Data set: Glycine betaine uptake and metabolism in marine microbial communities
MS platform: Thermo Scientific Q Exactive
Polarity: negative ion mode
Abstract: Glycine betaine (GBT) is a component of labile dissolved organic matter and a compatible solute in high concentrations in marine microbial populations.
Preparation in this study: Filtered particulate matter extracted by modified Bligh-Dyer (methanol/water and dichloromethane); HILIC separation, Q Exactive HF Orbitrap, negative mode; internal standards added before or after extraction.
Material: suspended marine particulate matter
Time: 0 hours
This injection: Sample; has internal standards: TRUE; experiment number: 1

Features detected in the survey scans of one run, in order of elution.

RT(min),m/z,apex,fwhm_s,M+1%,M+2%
13.51,176.9317,1.6e5,12,-,-
13.51,158.9336,1.2e5,7,-,-
13.52,61.0061,2.7e5,9,-,-
13.52,72.0078,1.9e5,22,-,-
13.54,108.0190,2.9e5,7,-,-
13.54,124.0505,2.5e5,9,-,-
13.54,112.9980,2.2e5,14,-,-
13.54,216.0888,1.7e5,6,-,-
13.54,80.9155,1.7e5,18,-,-
13.55,116.9273,4.8e5,90,-,-
13.57,60.9566,3.5e5,19,-,-
13.57,110.0347,2.3e5,12,-,-
13.57,367.0357,2.2e5,11,-,-
13.57,63.9994,1.7e5,14,-,-
13.62,142.9720,3.3e5,4,-,-
13.63,60.8694,8.2e5,13,-,-
13.68,137.9396,2.5e5,6,-,-
13.68,103.9976,2.4e5,14,-,-
13.68,218.8934,2.3e5,6,-,-
13.69,210.0589,1.6e5,9,-,-
13.71,96.7132,6.4e5,5,-,-
13.71,232.8741,4.8e5,23,-,-
13.72,81.9519,4.7e5,16,-,-
13.72,390.8624,3.8e5,11,-,-
13.72,213.0726,2.6e5,10,-,-
13.74,505.8563,3.8e5,10,-,-
13.74,61.0268,3.8e5,33,-,-
13.74,412.8310,3.0e5,14,-,-
13.74,194.8768,2.4e5,8,-,-
13.74,314.1439,2.1e5,12,-,-
13.75,65.0132,8.2e5,10,-,-
13.75,620.8503,2.8e5,4,-,-
13.75,407.8891,2.6e5,9,-,-
13.77,100.9589,3.5e5,15,-,-
13.77,91.0209,3.4e5,12,-,-
13.77,198.9267,3.0e5,17,-,-
13.79,92.0241,6.1e5,12,-,-
13.79,95.9509,5.8e5,16,-,-
13.79,120.0555,5.5e5,15,-,-
13.79,150.0662,4.3e5,17,-,-
13.79,332.8376,3.5e5,9,-,-
13.79,84.0078,3.5e5,28,-,-
13.79,198.9183,3.4e5,12,-,-
13.79,294.8904,2.9e5,9,-,-
13.79,137.9396,2.8e5,17,-,-
13.80,105.0446,5.6e5,17,-,-
13.80,121.0507,4.8e5,5,-,-
13.80,148.0506,4.6e5,16,-,-
13.80,123.0551,3.4e5,11,-,-
13.80,124.9538,2.4e5,9,-,-
13.82,60.8694,7.8e5,7,-,-
13.82,227.8308,4.1e5,23,-,-
13.82,134.0348,3.7e5,13,-,-
13.83,174.9365,5.5e5,22,-,-
13.85,314.8766,6.7e5,18,-,-
13.85,226.0539,4.1e5,66,-,-
13.85,88.0027,4.1e5,25,-,-
13.87,136.0505,4.7e5,18,-,-
13.88,218.9047,5.0e5,13,-,-
13.88,73.0282,2.9e5,132,-,-
13.91,152.9165,6.2e5,29,-,-
13.91,60.9794,3.1e5,75,-,-
13.96,61.1145,9.7e5,5,-,-
13.96,60.8694,9.4e5,7,-,-
13.96,138.9365,2.6e5,15,-,-
14.01,91.0208,2.5e5,12,-,-
14.01,205.1591,1.7e5,22,-,-
14.03,336.8587,1.7e5,14,-,-
14.06,283.2641,3.2e5,75,-,-
14.06,434.8131,2.1e5,10,-,-
14.06,196.8848,1.9e5,9,-,-
14.09,103.9977,3.0e5,14,-,-
14.10,100.0391,1.9e5,14,-,-
14.10,137.0346,1.5e5,16,-,-
14.12,61.0050,2.4e5,23,-,-
14.12,238.8785,1.7e5,9,-,-
14.12,60.9738,1.4e5,7,-,-
14.14,121.0507,5.2e5,6,-,-
14.14,134.0348,4.9e5,11,-,-
14.14,61.0269,3.2e5,14,-,-
14.14,191.0191,2.1e5,7,-,-
14.14,125.0345,2.1e5,11,-,-
14.14,227.8327,2.0e5,23,-,-
14.14,144.0556,1.6e5,10,-,-
14.14,172.0620,1.5e5,7,-,-
14.14,185.0823,1.2e5,8,-,-
14.14,184.0619,1.1e5,8,-,-
14.15,105.0446,4.5e5,11,-,-
14.15,123.0188,1.2e5,7,-,-
14.17,120.0555,5.2e5,15,-,-
14.17,176.9318,2.2e5,15,-,-
14.17,202.0728,1.7e5,10,-,-
14.17,133.0396,1.5e5,9,-,-
14.19,242.9042,1.1e5,15,-,-
14.19,95.9789,9.8e4,6,-,-
14.20,60.8694,8.1e5,23,-,-
14.22,118.0398,6.3e5,8,-,-
14.22,130.0399,5.4e5,10,-,-
14.22,157.0510,5.1e5,11,-,-
14.22,171.0667,4.0e5,13,-,-
14.22,90.0085,3.6e5,10,-,-
14.22,147.0666,3.6e5,6,-,-
14.22,177.0774,2.3e5,11,-,-
14.22,116.0242,2.0e5,12,-,-
14.22,198.0778,1.9e5,12,-,-
14.22,146.0713,1.6e5,4,-,-
14.22,157.0112,1.5e5,10,-,-
14.22,146.0349,1.5e5,11,-,-
14.23,68.0129,9.3e5,4,-,-
14.23,136.0505,8.4e5,4,-,-
14.23,82.0285,7.5e5,4,-,-
14.23,92.0241,7.3e5,5,-,-
14.23,131.0352,6.9e5,11,-,-
14.23,163.0615,5.8e5,11,-,-
14.23,148.0505,5.6e5,10,-,-
14.23,122.0347,4.7e5,5,-,-
14.23,111.0552,4.5e5,5,-,-
14.23,150.0662,4.2e5,5,-,-
14.23,95.0238,4.0e5,6,-,-
14.23,107.0239,3.8e5,4,-,-
14.23,97.0395,3.4e5,9,-,-
14.23,175.0617,3.2e5,10,-,-
14.23,159.0666,3.1e5,13,-,-
14.23,96.0079,2.2e5,21,-,-
14.23,128.0341,1.6e5,17,-,-
14.23,98.9654,1.5e5,16,-,-
14.23,135.9440,1.2e5,11,-,-
14.26,143.1066,2.6e5,50,-,-
14.26,76.9687,1.5e5,25,-,-
14.28,100.9843,2.9e5,25,-,-
14.28,123.9009,1.6e5,69,-,-
14.30,96.9685,3.8e5,34,-,-
14.30,60.9743,1.6e5,8,-,-
14.30,158.9336,1.4e5,12,-,-
14.31,63.9994,2.2e5,34,-,-
14.38,61.0167,1.0e6,10,-,-
14.39,100.0392,1.2e5,5,-,-
14.41,60.9827,9.5e5,6,-,-
14.42,166.0534,2.0e5,37,-,-
14.44,61.0163,1.0e6,7,-,-
14.44,138.0186,1.6e5,41,-,-
14.44,100.0028,1.5e5,31,-,-
14.46,61.0268,2.7e5,15,-,-
14.47,227.8297,2.2e5,23,-,-
14.47,61.0093,1.9e5,18,-,-
14.49,61.0012,1.0e6,6,-,-
14.49,80.9155,1.2e5,16,-,-
14.49,102.0547,1.1e5,8,-,-
14.50,190.9742,9.3e4,6,-,-
14.52,175.0240,1.2e5,9,-,-
14.54,68.0129,7.5e5,4,-,-
14.54,60.8694,7.0e5,8,-,-
14.54,82.0285,5.3e5,4,-,-
14.54,159.0667,4.1e5,12,-,-
14.54,177.0773,3.3e5,11,-,-
14.54,146.0712,1.9e5,22,-,-
14.54,135.9440,1.5e5,15,-,-
14.54,119.0239,1.2e5,10,-,-
14.55,133.0395,1.5e5,18,-,-
14.55,191.0932,7.1e4,7,-,-
14.57,227.8330,2.1e5,14,-,-
14.58,339.9041,2.1e5,41,-,-
14.60,98.9546,4.7e5,7,-,-
14.60,105.9347,1.3e5,9,-,-
14.62,76.9687,1.7e5,18,-,-
14.62,110.0429,1.1e5,6,-,-
14.65,68.0129,7.7e5,6,-,-
14.65,120.0555,7.4e5,8,-,-
14.65,107.0432,4.5e5,12,-,-
14.65,61.0024,4.4e5,23,-,-
14.65,133.0508,4.2e5,10,-,-
14.65,162.0663,3.7e5,12,-,-
14.65,144.0556,2.7e5,12,-,-
14.65,187.0618,2.1e5,9,-,-
14.65,96.0555,2.0e5,24,-,-
14.65,108.0554,1.8e5,12,-,-
14.65,184.0619,1.6e5,12,-,-
14.65,166.0613,1.5e5,7,-,-
14.66,240.8705,1.5e5,17,-,-
14.66,238.8696,8.5e4,6,-,-
14.68,190.9742,8.6e4,8,-,-
14.71,60.8694,7.2e5,17,-,-
14.71,89.0231,1.2e5,20,-,-
14.73,61.0164,7.7e5,8,-,-
14.73,206.9518,1.6e5,8,-,-
14.73,141.0004,1.1e5,40,-,-
14.74,115.0388,1.7e5,57,-,-
14.74,128.0342,7.1e4,8,-,-
14.76,131.0352,9.5e5,8,-,-
14.76,148.0506,9.3e5,4,-,-
14.76,136.0505,9.1e5,5,-,-
14.76,163.0616,8.2e5,5,-,-
14.76,92.0241,7.8e5,5,-,-
14.76,122.0348,7.7e5,5,-,-
14.76,105.0445,7.7e5,5,-,-
14.76,134.0349,7.1e5,5,-,-
14.76,118.0399,6.5e5,7,-,-
14.76,157.0509,6.4e5,7,-,-
14.76,121.0507,6.3e5,5,-,-
14.76,130.0399,6.0e5,9,-,-
14.76,150.0663,5.9e5,5,-,-
14.76,124.0505,5.8e5,6,-,-
14.76,186.0778,5.3e5,7,-,-
14.76,95.0238,4.7e5,7,-,-
14.76,175.0617,4.7e5,7,-,-
14.76,90.0085,4.4e5,5,-,-
14.76,65.9971,4.0e5,11,-,-
14.76,189.0772,3.6e5,5,-,-
14.76,147.0665,3.3e5,5,-,-
14.76,121.0395,3.2e5,5,-,-
14.76,160.0507,3.2e5,5,-,-
14.76,125.0344,3.0e5,8,-,-
14.76,198.0779,3.0e5,6,-,-
14.76,149.0457,3.0e5,6,-,-
14.76,202.0729,2.7e5,6,-,-
14.76,172.0620,2.6e5,6,-,-
14.76,137.0346,2.2e5,8,-,-
14.76,203.0932,1.8e5,11,-,-
14.76,185.0825,1.7e5,7,-,-
14.76,210.0779,1.5e5,15,-,-
14.76,116.0242,1.5e5,11,-,-
14.76,173.0459,1.5e5,6,-,-
14.76,140.0454,1.2e5,9,-,-
14.81,103.0023,1.4e5,12,-,-
14.84,101.0344,1.5e5,4,-,-
14.87,82.0285,7.0e5,4,-,-
14.87,114.9349,1.8e5,34,-,-
14.87,96.0079,1.6e5,22,-,-
14.88,87.0439,3.5e5,27,-,-
14.88,171.1381,1.5e5,24,-,-
14.88,80.9154,1.3e5,8,-,-
14.90,280.9054,2.1e5,26,-,-
14.90,214.9332,1.4e5,17,-,-
14.92,146.0713,1.7e5,9,-,-
14.92,76.9687,1.4e5,37,-,-
14.95,206.9520,1.0e5,7,-,-
14.99,61.0043,3.0e5,31,-,-
14.99,63.9994,1.9e5,12,-,-
14.99,80.0104,1.9e5,36,-,-
14.99,162.9591,1.1e5,27,-,-
15.01,60.8694,5.6e5,13,-,-
15.01,227.8292,1.6e5,13,-,-
15.03,272.9241,1.3e5,7,-,-
15.04,138.0661,3.4e5,13,-,-
15.04,100.0028,1.6e5,21,-,-
15.04,115.0389,1.6e5,5,-,-
15.09,65.9972,2.9e5,10,-,-
15.09,173.0823,2.6e5,18,-,-
15.09,161.0459,1.8e5,17,-,-
15.09,120.0191,1.2e5,9,-,-
15.09,164.0820,1.2e5,11,-,-
15.10,227.8314,2.4e5,42,-,-
15.10,92.0493,2.0e5,47,-,-
15.10,101.0231,1.7e5,14,-,-
15.12,66.0085,6.8e5,8,-,-
15.12,108.0191,4.2e5,11,-,-
15.12,110.0347,2.9e5,7,-,-
15.12,93.0081,2.4e5,12,-,-
15.12,72.9918,1.6e5,8,-,-
15.12,96.0078,1.5e5,15,-,-
15.12,157.0113,1.0e5,8,-,-
15.13,133.0589,1.4e5,7,-,-
15.13,150.0299,9.5e4,11,-,-
15.17,107.0238,4.2e5,14,-,-
15.17,137.0345,3.0e5,14,-,-
15.17,125.0344,2.9e5,15,-,-
15.17,72.0078,2.2e5,122,-,-
15.20,60.8694,6.3e5,11,-,-
15.20,118.9408,1.3e5,31,-,-
15.23,61.0043,2.8e5,24,-,-
15.23,256.9111,1.4e5,7,-,-
15.24,143.9145,2.9e5,17,-,-
15.24,190.9743,1.1e5,8,-,-
15.26,130.0399,6.9e5,4,-,-
15.26,90.0085,6.0e5,4,-,-
15.26,118.0399,5.9e5,5,-,-
15.26,61.0268,3.4e5,12,-,-
15.28,210.0589,2.3e5,80,-,-
15.29,215.0736,2.1e5,43,-,-
15.31,60.8694,7.1e5,6,-,-
15.31,117.9275,2.7e5,16,-,-
15.32,85.0283,9.2e4,7,-,-
15.34,99.9245,2.4e5,10,-,-
15.35,171.0666,6.3e5,12,-,-
15.35,194.9051,2.4e5,12,-,-
15.35,61.0095,1.5e5,14,-,-
15.37,133.0396,2.1e5,10,-,-
15.37,190.0727,2.1e5,23,-,-
15.37,174.0664,2.0e5,11,-,-
15.37,241.0843,9.2e4,10,-,-
15.38,246.9297,2.0e5,59,-,-
15.38,304.9201,1.0e5,10,-,-
15.40,171.1381,1.3e5,23,-,-
15.42,148.0506,9.9e5,11,-,-
15.42,136.0505,9.5e5,11,-,-
15.42,82.0398,8.4e5,4,-,-
15.42,82.0285,7.5e5,11,-,-
15.42,108.0191,7.1e5,5,-,-
15.42,107.0239,5.8e5,3,-,-
15.42,120.0555,5.7e5,9,-,-
15.42,65.9971,5.6e5,4,-,-
15.42,138.0662,3.9e5,6,-,-
15.42,149.0457,3.8e5,7,-,-
15.42,111.0551,3.8e5,10,-,-
15.42,67.0289,3.7e5,9,-,-
15.42,173.0823,2.6e5,9,-,-
15.42,202.0728,2.4e5,21,-,-
15.42,152.0455,2.3e5,12,-,-
15.42,139.0502,2.0e5,8,-,-
15.42,210.0779,2.0e5,10,-,-
15.42,94.0285,1.9e5,19,-,-
15.42,100.0392,1.8e5,9,-,-
15.42,133.0590,1.7e5,13,-,-
15.42,138.0298,1.5e5,9,-,-
15.42,127.0501,1.4e5,9,-,-
15.42,98.0347,9.1e4,7,-,-
15.43,205.1591,2.2e5,28,-,-
15.45,61.0165,9.7e5,4,-,-
15.45,61.0271,3.5e5,14,-,-
15.45,198.9555,8.9e4,6,-,-
15.48,60.8694,7.7e5,3,-,-
15.48,76.0027,2.4e5,14,-,-
15.48,265.9103,1.7e5,11,-,-
15.50,131.0352,8.9e5,5,-,-
15.50,90.0085,8.5e5,5,-,-
15.50,120.0555,7.9e5,4,-,-
15.50,118.0399,6.9e5,4,-,-
15.50,130.0399,6.9e5,11,-,-
15.50,133.0508,5.6e5,4,-,-
15.50,93.0081,4.6e5,15,-,-
15.50,187.0617,3.3e5,12,-,-
15.50,172.0620,3.1e5,15,-,-
15.50,61.0041,2.9e5,10,-,-
15.50,116.0243,2.8e5,3,-,-
15.50,201.0776,2.5e5,25,-,-
15.50,120.0191,1.7e5,13,-,-
15.50,228.0889,1.6e5,9,-,-
15.50,123.0188,1.4e5,15,-,-
15.51,60.9784,2.1e5,15,-,-
15.51,157.0112,1.7e5,10,-,-
15.51,92.0492,1.4e5,6,-,-
15.51,107.0369,1.2e5,8,-,-
15.53,222.9144,1.9e5,53,-,-
15.53,63.9994,1.6e5,15,-,-
15.54,80.0105,1.6e5,94,-,-
15.59,163.0615,9.9e5,4,-,-
15.59,136.0505,9.7e5,4,-,-
15.59,134.0349,7.8e5,4,-,-
15.59,60.8694,6.5e5,6,-,-
15.59,105.0445,6.5e5,10,-,-
15.59,175.0618,5.6e5,4,-,-
15.59,125.0345,4.2e5,9,-,-
15.59,161.0459,3.9e5,8,-,-
15.59,177.0773,3.6e5,10,-,-
15.59,164.0456,2.3e5,25,-,-
15.59,135.0553,1.8e5,10,-,-
15.59,134.0713,1.8e5,22,-,-
15.59,185.0823,1.6e5,13,-,-
15.61,61.0167,9.0e5,10,-,-
15.61,280.9054,2.0e5,115,-,-
15.61,113.0344,1.7e5,29,-,-
15.61,116.9332,1.0e5,8,-,-
15.64,61.0269,3.5e5,25,-,-
15.64,89.0132,1.3e5,5,-,-
15.64,133.9840,8.9e4,7,-,-
15.66,122.0348,8.6e5,8,-,-
15.66,61.0018,5.4e5,17,-,-
15.66,133.0508,5.4e5,11,-,-
15.66,123.0552,5.0e5,13,-,-
15.66,110.0347,4.4e5,8,-,-
15.66,111.0188,3.0e5,25,-,-
15.66,76.9867,2.9e5,8,-,-
15.66,61.0043,2.4e5,15,-,-
15.66,138.0298,1.9e5,8,-,-
15.67,90.0085,3.8e5,8,-,-
15.67,165.0184,3.4e5,13,-,-
15.67,99.0187,3.3e5,17,-,-
15.67,116.0243,1.8e5,16,-,-
15.67,133.0396,1.7e5,8,-,-
15.67,213.0889,1.1e5,9,-,-
15.69,209.0086,6.0e5,12,-,-
15.69,100.0028,1.6e5,11,-,-
15.69,166.0614,1.5e5,11,-,-
15.69,141.0003,1.0e5,19,-,-
15.70,82.0286,7.9e5,10,-,-
15.70,65.9972,3.6e5,8,-,-
15.72,124.0505,4.9e5,11,-,-
15.73,206.9519,1.4e5,35,-,-
15.78,60.8694,6.2e5,9,-,-
15.78,103.0025,8.7e4,8,-,-
15.81,61.0041,2.3e5,17,-,-
15.81,227.8290,2.0e5,7,-,-
15.81,63.9994,1.6e5,8,-,-
15.83,121.0283,2.5e5,27,-,-
15.83,272.9241,1.4e5,23,-,-
15.83,265.9099,1.3e5,8,-,-
15.83,115.0024,9.7e4,9,-,-
15.84,124.0505,4.2e5,5,-,-
15.84,61.0052,2.3e5,7,-,-
15.84,256.9107,1.6e5,9,-,-
